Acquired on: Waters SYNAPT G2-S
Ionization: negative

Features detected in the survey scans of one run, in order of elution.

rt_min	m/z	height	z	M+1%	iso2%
2.52	637.944	3.0e2	-	-	-
2.54	295.032	8.0e2	-	-	-
2.54	565.978	7.9e2	-	-	-
2.54	479.988	3.6e2	-	-	-
2.55	639.983	9.7e2	-	-	-
2.55	565.981	5.6e2	-	-	-
2.55	701.953	4.0e2	-	-	-
2.55	366.130	3.4e2	-	-	-
2.55	425.991	3.2e2	-	-	-
2.55	394.139	3.1e2	-	-	-
2.55	423.988	2.8e2	-	-	-
2.57	497.991	1.3e3	-	-	-
2.57	359.984	5.6e2	-	-	-
2.57	379.070	5.4e2	-	-	-
2.57	296.099	3.4e2	-	-	-
2.60	357.088	2.9e3	-	-	-
2.60	276.085	1.5e3	1	18	-
2.60	668.150	5.4e2	-	-	-
2.60	827.045	5.1e2	-	-	-
2.62	674.167	2.7e3	1	24	-
2.62	623.082	2.2e3	1	24	-
2.62	103.056	2.0e3	1	10	-
2.62	222.031	1.8e3	1	14	37
2.62	362.017	1.7e3	1	19	-
2.62	691.069	1.5e3	1	25	-
2.62	481.090	1.5e3	1	21	-
2.62	742.154	1.4e3	1	41	-
2.62	72.009	1.3e3	-	-	-
2.62	549.077	1.3e3	-	-	-
2.62	810.140	1.1e3	1	35	-
2.62	617.065	1.0e3	1	36	-
2.62	793.240	1.0e3	-	-	-
2.62	861.226	9.2e2	-	-	-
2.62	759.056	9.0e2	1	34	-
2.62	429.074	7.2e2	-	-	-
2.62	725.249	7.2e2	-	-	-
2.62	532.175	7.0e2	-	-	-
2.62	405.164	7.0e2	-	-	-
2.62	736.138	6.2e2	1	38	-
2.62	753.038	6.1e2	-	-	-
